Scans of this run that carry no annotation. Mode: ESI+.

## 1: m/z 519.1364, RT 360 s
299.050 (100), 149.022 (33), 281.039 (31), 167.034 (27), 300.051 (26), 344.968 (23), 301.048 (17), 225.026 (12), 147.043 (11), 359.020 (9), 415.030 (9), 282.038 (8), 239.080 (8), 345.968 (8)

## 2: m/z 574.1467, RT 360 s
574.146 (100), 239.063 (14), 301.048 (11), 238.064 (10), 237.064 (9), 358.062 (8), 302.049 (7), 357.059 (7), 300.049 (6), 240.062 (6), 283.036 (5), 227.028 (4), 286.995 (4), 284.997 (4)

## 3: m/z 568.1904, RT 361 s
237.064 (100), 299.051 (86), 355.061 (57), 223.047 (37), 284.998 (30), 281.039 (24), 225.027 (24), 356.062 (23), 300.051 (22), 238.065 (22), 359.021 (13), 149.021 (12), 301.049 (12), 167.034 (12)

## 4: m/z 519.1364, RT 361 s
299.050 (100), 281.039 (33), 149.022 (32), 167.034 (31), 344.968 (25), 300.052 (24), 301.048 (16), 147.042 (14), 225.027 (10), 283.018 (10), 239.079 (10), 359.023 (9), 282.038 (8), 415.028 (8)

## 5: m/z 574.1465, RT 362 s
574.147 (100), 237.064 (10), 301.047 (9), 302.051 (9), 239.063 (9), 358.060 (8), 357.060 (8), 299.051 (8), 238.065 (6), 300.052 (6), 535.273 (4), 224.046 (4), 303.046 (4), 240.066 (3)

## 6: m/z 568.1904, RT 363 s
237.065 (100), 299.050 (86), 355.061 (49), 223.047 (35), 284.998 (30), 225.028 (24), 300.051 (22), 281.037 (22), 238.066 (22), 149.022 (16), 356.063 (15), 167.035 (12), 357.062 (12), 301.046 (11)

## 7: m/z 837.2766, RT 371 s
819.264 (100), 759.243 (47), 820.269 (45), 837.272 (41), 760.248 (21), 821.275 (12), 787.238 (8), 717.199 (6), 761.259 (6), 777.221 (5), 589.283 (4), 666.334 (4), 788.244 (4), 562.181 (4)

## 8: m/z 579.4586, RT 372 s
505.383 (100), 477.350 (54), 506.387 (39), 365.259 (36), 293.234 (33), 579.458 (26), 577.312 (26), 309.229 (21), 561.449 (17), 478.355 (17), 576.545 (16), 535.266 (16), 366.262 (8), 577.555 (8)

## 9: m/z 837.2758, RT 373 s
819.265 (100), 837.276 (55), 759.241 (50), 820.269 (47), 760.247 (22), 821.267 (14), 717.195 (9), 787.243 (9), 634.316 (8), 666.342 (7), 761.249 (6), 777.218 (6), 795.226 (5), 633.309 (5)

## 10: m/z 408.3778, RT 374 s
380.382 (100), 362.370 (60), 166.137 (28), 381.384 (24), 363.373 (14), 152.122 (13), 97.034 (7), 293.274 (5), 382.389 (4), 95.056 (4), 408.379 (4), 292.287 (4), 86.065 (3), 306.303 (3)

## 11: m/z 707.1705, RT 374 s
707.169 (100), 357.059 (13), 355.061 (10), 356.062 (9), 223.048 (9), 299.052 (9), 361.019 (7), 301.047 (6), 359.020 (5), 373.091 (5), 358.060 (5), 431.081 (4), 300.052 (4), 284.998 (4)

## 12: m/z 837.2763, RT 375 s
819.264 (100), 837.276 (57), 759.243 (49), 820.267 (45), 760.249 (22), 821.269 (13), 787.240 (9), 430.363 (8), 777.217 (7), 574.288 (7), 761.248 (7), 717.195 (6), 795.230 (6), 788.243 (5)

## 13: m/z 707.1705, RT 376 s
707.170 (100), 357.061 (16), 355.061 (10), 356.062 (10), 361.018 (7), 223.048 (6), 299.050 (6), 359.021 (6), 301.049 (6), 358.059 (5), 431.082 (4), 286.996 (4), 224.049 (4), 373.091 (4)

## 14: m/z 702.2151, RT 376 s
355.062 (100), 299.051 (47), 359.019 (47), 223.047 (41), 356.062 (32), 284.998 (28), 371.093 (22), 357.060 (21), 225.027 (20), 429.083 (20), 360.021 (14), 300.051 (12), 281.038 (12), 341.008 (11)

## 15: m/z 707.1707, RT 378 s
707.169 (100), 357.060 (17), 355.063 (13), 356.061 (10), 223.047 (9), 299.053 (8), 361.020 (7), 284.998 (6), 359.022 (6), 301.048 (6), 358.061 (5), 431.081 (5), 373.091 (5), 225.042 (4)

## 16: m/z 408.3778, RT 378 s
380.381 (100), 362.370 (61), 381.384 (26), 166.137 (24), 363.372 (19), 152.120 (10), 97.035 (7), 382.394 (6), 292.289 (5), 293.272 (4), 96.051 (4), 95.055 (4), 170.132 (3), 167.141 (3)

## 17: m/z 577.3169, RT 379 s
577.316 (100), 535.269 (58), 536.270 (23), 575.301 (8), 507.273 (6), 532.242 (5), 575.427 (4), 533.252 (4), 537.276 (3), 477.353 (3), 534.257 (3), 435.251 (3), 508.275 (3), 549.323 (2)

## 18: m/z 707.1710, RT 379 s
707.173 (100), 622.352 (25), 704.634 (21), 357.061 (19), 704.311 (18), 623.357 (17), 361.020 (14), 705.635 (13), 223.044 (13), 400.275 (11), 356.059 (10), 355.061 (10), 373.093 (10), 399.275 (9)

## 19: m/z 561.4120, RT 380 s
275.113 (100), 561.409 (23), 276.117 (16), 225.029 (3), 291.182 (2), 559.419 (2), 277.118 (2)

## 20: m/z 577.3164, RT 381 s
577.316 (100), 535.268 (62), 536.272 (24), 507.273 (6), 537.275 (5), 575.299 (4), 534.259 (3), 575.426 (3), 532.246 (3), 549.320 (2), 435.249 (2), 447.214 (2), 533.252 (2), 508.278 (2)

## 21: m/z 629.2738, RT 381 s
629.274 (100), 587.225 (35), 588.229 (12), 499.247 (6), 543.236 (5), 355.064 (5), 223.046 (4), 299.049 (4), 532.207 (3), 219.083 (3), 225.027 (3), 515.241 (3), 359.018 (3), 589.235 (3)

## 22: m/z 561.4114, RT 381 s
275.113 (100), 561.411 (17), 276.117 (17), 277.121 (2), 291.184 (2)

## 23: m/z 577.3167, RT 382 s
577.317 (100), 535.269 (63), 536.272 (25), 507.273 (6), 537.275 (4), 435.249 (3), 447.215 (3), 549.321 (3), 534.259 (3), 508.275 (2), 461.230 (2), 575.300 (2), 517.258 (1), 506.229 (1)

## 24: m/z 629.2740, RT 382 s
629.274 (100), 587.227 (37), 588.229 (15), 219.081 (13), 355.063 (12), 499.243 (9), 223.047 (8), 590.445 (8), 543.235 (6), 589.443 (6), 299.050 (6), 605.235 (5), 284.998 (5), 307.140 (5)

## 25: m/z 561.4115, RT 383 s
275.113 (100), 561.413 (19), 276.116 (16), 225.028 (5), 291.180 (3), 559.443 (3), 559.127 (3), 282.083 (2)

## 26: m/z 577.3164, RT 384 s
577.317 (100), 535.269 (76), 536.272 (29), 507.272 (8), 537.275 (5), 435.249 (4), 534.261 (3), 447.214 (3), 508.275 (3), 549.321 (3), 461.231 (2), 506.229 (2), 517.258 (2)

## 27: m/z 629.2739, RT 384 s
629.273 (100), 587.228 (29), 219.083 (28), 588.229 (12), 590.449 (12), 499.245 (10), 589.444 (8), 355.061 (8), 307.141 (6), 223.046 (5), 299.048 (5), 220.085 (5), 532.207 (5), 284.999 (4)

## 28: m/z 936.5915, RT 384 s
655.433 (100), 164.086 (83), 782.534 (70), 528.331 (68), 264.110 (45), 656.436 (42), 783.538 (33), 500.334 (33), 529.333 (25), 784.542 (10), 657.437 (10), 501.343 (9), 165.090 (8), 265.113 (8)

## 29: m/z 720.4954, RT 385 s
720.496 (100), 308.164 (37), 718.652 (13), 310.164 (13), 410.202 (12), 441.123 (12), 717.438 (10), 438.198 (10), 309.166 (8), 313.168 (8), 435.304 (7), 691.353 (7), 718.452 (6), 205.064 (6)

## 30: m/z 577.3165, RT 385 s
577.316 (100), 535.268 (69), 536.272 (27), 507.273 (7), 537.275 (5), 435.249 (3), 508.275 (3), 549.320 (3), 447.214 (3), 534.260 (3), 461.230 (2), 506.228 (2)

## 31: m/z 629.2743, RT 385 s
629.275 (100), 219.083 (88), 587.225 (40), 590.445 (38), 589.443 (32), 355.061 (22), 307.139 (19), 220.085 (19), 588.226 (17), 223.048 (13), 299.049 (11), 279.142 (11), 486.393 (10), 285.000 (9)

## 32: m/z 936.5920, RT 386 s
164.086 (100), 655.431 (99), 528.330 (75), 782.533 (73), 264.110 (55), 500.334 (44), 656.436 (44), 783.537 (40), 529.335 (30), 501.338 (15), 657.435 (11), 165.089 (8), 265.111 (7), 593.237 (7)

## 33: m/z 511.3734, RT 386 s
511.374 (100), 135.091 (2), 165.105 (2), 164.049 (2), 201.128 (2), 95.057 (2), 239.072 (2), 294.269 (2), 109.073 (1), 81.038 (1), 123.088 (1), 121.074 (1), 509.470 (1), 509.241 (1)

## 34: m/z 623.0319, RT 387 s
623.032 (100), 540.004 (86), 477.986 (33), 558.016 (29), 475.991 (18), 393.964 (18), 455.982 (15), 413.971 (12), 415.968 (12), 541.006 (11), 331.945 (10), 219.083 (9), 351.952 (7), 289.932 (6)

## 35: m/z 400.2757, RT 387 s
400.276 (100), 364.313 (12), 211.080 (2), 137.108 (1), 132.044 (1), 365.322 (1), 398.261 (1)

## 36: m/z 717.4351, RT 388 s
717.438 (100), 308.166 (89), 224.112 (67), 313.167 (61), 441.123 (49), 697.282 (49), 683.265 (40), 205.066 (37), 219.157 (36), 698.286 (35), 397.192 (34), 193.066 (28), 250.201 (26), 107.056 (26)

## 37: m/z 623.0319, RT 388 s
623.032 (100), 540.004 (90), 477.985 (34), 558.015 (32), 475.990 (21), 393.964 (19), 455.983 (18), 413.972 (13), 415.967 (12), 331.945 (11), 541.007 (11), 351.951 (9), 219.083 (8), 289.932 (7)

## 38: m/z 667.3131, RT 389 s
311.284 (100), 658.807 (80), 628.798 (77), 628.299 (72), 658.311 (71), 283.250 (70), 585.294 (44), 584.791 (42), 563.768 (39), 629.295 (39), 607.275 (34), 642.794 (28), 614.802 (25), 585.788 (25)

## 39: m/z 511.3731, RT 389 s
511.373 (100), 156.080 (10), 95.056 (7), 105.043 (6), 83.053 (6), 240.109 (5), 119.061 (5), 135.092 (5), 509.419 (5), 183.120 (4), 209.062 (4), 509.581 (4), 468.298 (4)

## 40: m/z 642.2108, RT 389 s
355.061 (100), 237.064 (82), 299.051 (45), 356.062 (37), 284.998 (32), 359.020 (26), 223.048 (25), 357.059 (22), 371.093 (19), 300.052 (15), 238.066 (15), 640.454 (15), 281.038 (14), 225.027 (12)

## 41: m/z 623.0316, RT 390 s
623.031 (100), 540.005 (91), 477.986 (36), 558.015 (30), 393.964 (21), 455.983 (19), 475.990 (18), 413.972 (14), 415.967 (13), 331.944 (12), 541.005 (10), 351.952 (9), 289.932 (7), 457.980 (6)

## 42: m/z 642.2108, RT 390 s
355.061 (100), 237.064 (77), 299.051 (52), 284.997 (43), 356.062 (36), 359.020 (27), 357.058 (23), 223.048 (22), 238.065 (19), 371.092 (19), 225.027 (16), 300.051 (13), 281.039 (13), 266.985 (12)

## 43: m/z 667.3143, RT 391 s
628.295 (100), 311.283 (95), 658.305 (88), 283.252 (80), 658.811 (64), 584.791 (60), 628.801 (60), 667.311 (43), 563.767 (39), 585.295 (37), 607.279 (35), 564.269 (34), 659.307 (33), 629.299 (32)

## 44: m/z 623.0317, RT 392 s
623.031 (100), 540.004 (87), 477.986 (32), 558.015 (26), 475.989 (17), 393.964 (17), 455.982 (15), 415.967 (12), 413.970 (11), 541.006 (9), 331.944 (9), 351.951 (7), 457.980 (6), 289.932 (5)

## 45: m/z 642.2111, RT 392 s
355.061 (100), 237.064 (80), 299.051 (50), 356.062 (39), 284.998 (31), 359.020 (24), 223.047 (24), 357.060 (20), 238.065 (20), 371.093 (16), 281.039 (13), 300.051 (12), 225.028 (12), 266.986 (10)

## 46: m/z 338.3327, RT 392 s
167.972 (100), 256.250 (17), 338.332 (15), 97.072 (13), 168.975 (12), 121.073 (10), 95.056 (9), 109.072 (9), 86.029 (9), 135.093 (9), 83.053 (8), 149.108 (8), 97.037 (8), 111.052 (8)

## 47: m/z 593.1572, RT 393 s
355.062 (100), 284.998 (84), 299.050 (83), 239.079 (44), 356.061 (32), 149.023 (25), 300.050 (24), 73.014 (22), 266.987 (20), 167.035 (19), 285.997 (19), 357.058 (19), 221.068 (18), 281.040 (18)

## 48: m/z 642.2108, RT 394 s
355.061 (100), 237.064 (78), 299.051 (46), 356.062 (38), 284.997 (34), 359.020 (26), 223.047 (21), 357.059 (20), 371.093 (17), 238.066 (17), 225.027 (15), 281.038 (15), 300.052 (12), 429.084 (10)

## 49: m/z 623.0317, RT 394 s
623.032 (100), 540.005 (84), 477.985 (31), 558.015 (27), 475.990 (17), 455.984 (17), 393.965 (16), 415.967 (12), 413.972 (10), 541.007 (9), 331.944 (8), 351.954 (7), 457.981 (5), 289.932 (5)

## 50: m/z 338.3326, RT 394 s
167.973 (100), 256.250 (11), 169.970 (11), 168.975 (9), 338.331 (7), 83.053 (7), 107.058 (6), 135.092 (6), 95.056 (5), 336.171 (5), 149.108 (5), 142.102 (5), 97.072 (4), 69.035 (4)

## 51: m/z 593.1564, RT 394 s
355.061 (100), 299.051 (82), 284.998 (75), 239.080 (38), 356.062 (35), 73.013 (23), 167.035 (23), 149.022 (21), 300.052 (21), 266.987 (21), 285.998 (20), 221.067 (19), 281.039 (19), 225.026 (17)

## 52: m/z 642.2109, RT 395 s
355.061 (100), 237.064 (76), 299.050 (45), 356.062 (35), 284.997 (34), 359.020 (29), 223.047 (20), 357.060 (18), 371.093 (16), 238.064 (16), 281.040 (15), 300.051 (14), 225.027 (12), 429.083 (11)

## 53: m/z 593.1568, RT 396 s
355.062 (100), 284.997 (75), 299.050 (71), 239.080 (40), 356.063 (33), 590.447 (31), 219.083 (26), 300.051 (22), 221.067 (21), 266.986 (20), 357.059 (19), 149.022 (19), 167.034 (17), 281.037 (16)

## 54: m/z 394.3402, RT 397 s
394.340 (100), 134.072 (12), 323.250 (4), 322.243 (2), 268.168 (2), 135.075 (1), 324.254 (1), 269.174 (1)

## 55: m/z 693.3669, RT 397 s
633.307 (100), 573.286 (77), 693.366 (70), 672.272 (42), 634.309 (39), 574.288 (34), 311.285 (30), 531.237 (20), 690.615 (17), 612.251 (16), 591.292 (14), 601.280 (14), 591.267 (11), 691.624 (11)

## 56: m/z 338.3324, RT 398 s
167.973 (100), 168.975 (12), 169.967 (10), 336.171 (6), 97.071 (5), 256.250 (5), 303.294 (4), 338.330 (4), 107.057 (4), 134.988 (4), 95.056 (4), 121.074 (4), 149.109 (3), 100.047 (3)

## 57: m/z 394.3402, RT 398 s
394.340 (100), 134.072 (14), 323.250 (3), 322.242 (2), 135.075 (1), 268.168 (1), 324.254 (1)

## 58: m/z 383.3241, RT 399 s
109.037 (100), 97.036 (66), 383.321 (44), 111.089 (28), 69.037 (22), 381.311 (18), 110.041 (10), 95.056 (9), 81.038 (8), 123.053 (8), 133.078 (7), 121.073 (7), 109.073 (6), 121.039 (6)

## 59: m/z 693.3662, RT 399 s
633.308 (100), 573.284 (69), 693.365 (46), 634.311 (44), 574.291 (31), 311.284 (21), 672.276 (20), 531.235 (19), 690.621 (13), 601.278 (12), 635.314 (11), 612.254 (8), 559.235 (7), 532.242 (7)

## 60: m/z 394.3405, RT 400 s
394.340 (100), 134.072 (15), 323.250 (3), 322.242 (3), 135.075 (1), 324.254 (1)

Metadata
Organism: Moorena bouillonii
Acquired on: impact HD
Sample: material: cyanobacterial biomass; setting: Guam; extract: dichloromethane-methanol (2:1); latitude and longitude as deposited: 13.44 N, 144.64 E; shrimp association: shrimp
Study: Moorena bouillonii extracts
